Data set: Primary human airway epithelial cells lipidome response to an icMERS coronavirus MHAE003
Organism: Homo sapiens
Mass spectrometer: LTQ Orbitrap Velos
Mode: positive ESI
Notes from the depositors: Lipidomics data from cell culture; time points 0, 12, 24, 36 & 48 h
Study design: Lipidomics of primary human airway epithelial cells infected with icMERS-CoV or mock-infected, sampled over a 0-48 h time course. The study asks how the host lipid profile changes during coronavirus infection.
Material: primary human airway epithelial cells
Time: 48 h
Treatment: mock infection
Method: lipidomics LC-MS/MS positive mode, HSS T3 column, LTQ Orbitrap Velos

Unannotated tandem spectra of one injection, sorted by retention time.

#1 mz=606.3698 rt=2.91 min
- high, over 50%: 589.487
- mid, 15 to 50%: 598.049
- low, up to 15%: 590.101	588.619	571.501	265.288

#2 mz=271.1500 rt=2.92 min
- high, over 50%: 225.266
- mid, 15 to 50%: 253.318	197.159
- low, up to 15%: 235.287	215.217	179.215	169.097	141.137

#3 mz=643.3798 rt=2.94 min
- high, over 50%: 385.345	342.257
- mid, 15 to 50%: 634.650	625.405	543.423	467.467	460.342	302.245	260.145	184.177

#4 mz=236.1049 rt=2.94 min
- high, over 50%: 236.105
- mid, 15 to 50%: 219.102	178.063	105.034	97.089
- low, up to 15%: 218.117	177.055	154.123	150.031	106.037

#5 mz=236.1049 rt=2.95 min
- high, over 50%: 219.162
- mid, 15 to 50%: 218.208
- low, up to 15%: 219.770	217.237	208.245	201.171	178.220	154.182	97.105

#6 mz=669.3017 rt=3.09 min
- high, over 50%: 327.099	283.109	227.047
- mid, 15 to 50%: 613.232	557.170	383.161	369.183	313.120	195.005	181.026

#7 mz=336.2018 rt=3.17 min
- high, over 50%: 319.350	318.313	251.201	169.131
- mid, 15 to 50%: 301.244	291.341	201.198	123.074	101.094
- low, up to 15%: 278.336

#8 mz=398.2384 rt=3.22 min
- high, over 50%: 389.460	381.312	380.354
- mid, 15 to 50%: 366.309	363.323	160.142
- low, up to 15%: 379.421	362.432	353.330	334.383

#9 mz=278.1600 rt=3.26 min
- high, over 50%: 261.231	260.278
- mid, 15 to 50%: 243.249	242.221	215.158	204.202	203.182	196.144	174.184	143.040

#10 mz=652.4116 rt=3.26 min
- high, over 50%: 635.569
- low, up to 15%: 570.208	488.183

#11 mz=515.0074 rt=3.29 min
- high, over 50%: 268.998	186.995
- mid, 15 to 50%: 104.992

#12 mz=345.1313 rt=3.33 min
- high, over 50%: 345.130
- mid, 15 to 50%: 271.094	213.052
- low, up to 15%: 262.981	213.109	199.036	197.078	137.057	123.042	104.992

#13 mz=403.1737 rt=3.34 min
- high, over 50%: 329.238	271.176
- mid, 15 to 50%: 199.076
- low, up to 15%: 345.255	321.195	255.236	213.161	211.149	197.127	195.119

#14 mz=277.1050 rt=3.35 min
- high, over 50%: 260.316	248.155	245.233	195.216
- mid, 15 to 50%: 247.173	233.192	216.177	201.062	116.151	105.100

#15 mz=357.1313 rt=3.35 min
- high, over 50%: 357.130
- mid, 15 to 50%: 283.094	225.052
- low, up to 15%: 327.085	223.073	209.078	199.036	197.078	197.057	137.057

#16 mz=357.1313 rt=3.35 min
- high, over 50%: 283.186
- mid, 15 to 50%: 225.196
- low, up to 15%: 348.827	339.317	299.262	275.282	269.186	209.186	199.200	197.148

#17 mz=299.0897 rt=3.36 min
- high, over 50%: 217.081
- mid, 15 to 50%: 299.088	225.052	140.143
- low, up to 15%: 226.144	211.093	209.078	186.122	123.116

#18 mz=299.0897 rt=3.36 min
- high, over 50%: 225.111
- mid, 15 to 50%: 217.158
- low, up to 15%: 281.223	267.159	226.179	141.119

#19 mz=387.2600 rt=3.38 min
- high, over 50%: 171.149
- low, up to 15%: 313.161	299.088	255.120	196.868	195.099	183.063	181.083

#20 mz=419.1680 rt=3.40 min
- high, over 50%: 345.287
- mid, 15 to 50%: 287.182	271.223	227.153	213.145
- low, up to 15%: 387.310	327.288	285.239	211.171	197.134

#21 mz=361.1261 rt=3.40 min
- high, over 50%: 361.128	287.089	213.052
- mid, 15 to 50%: 271.094
- low, up to 15%: 287.124	229.083	207.015	199.036	191.040	155.046

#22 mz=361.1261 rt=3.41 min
- high, over 50%: 287.165
- mid, 15 to 50%: 213.072
- low, up to 15%: 343.248	329.341	273.136	272.128	271.173	229.196	227.171	213.979

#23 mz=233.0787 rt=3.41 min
- high, over 50%: 233.078
- low, up to 15%: 221.047	215.105	213.040	205.121	187.111	160.095	159.092	158.103	130.942

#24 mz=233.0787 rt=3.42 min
- high, over 50%: 186.189	185.204	177.204
- mid, 15 to 50%: 199.174	170.019	144.093	137.946	133.155	104.108	102.122

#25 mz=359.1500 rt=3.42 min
- high, over 50%: 191.040
- mid, 15 to 50%: 359.146	271.094
- low, up to 15%: 285.113	227.067	211.094	197.078	137.057	123.041

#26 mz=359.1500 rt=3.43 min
- high, over 50%: 271.169
- mid, 15 to 50%: 285.204	227.120	191.062
- low, up to 15%: 342.220	341.234	211.192	199.047	197.147	123.081

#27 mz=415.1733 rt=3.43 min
- high, over 50%: 415.170
- mid, 15 to 50%: 341.135	283.094	271.095	209.078
- low, up to 15%: 344.975	255.119	209.057	195.098	133.085

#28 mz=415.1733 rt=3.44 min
- high, over 50%: 341.282	283.216
- mid, 15 to 50%: 397.405	383.317	327.244	271.193	209.169
- low, up to 15%: 398.436	396.753	267.229

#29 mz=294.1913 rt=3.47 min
- high, over 50%: 237.160	174.149
- mid, 15 to 50%: 238.780	218.087	158.098	142.912	128.082	115.914

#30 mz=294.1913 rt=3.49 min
- high, over 50%: 277.285	276.239	220.237
- mid, 15 to 50%: 262.137	250.253	237.287	231.279
- low, up to 15%: 266.187	234.192	111.011
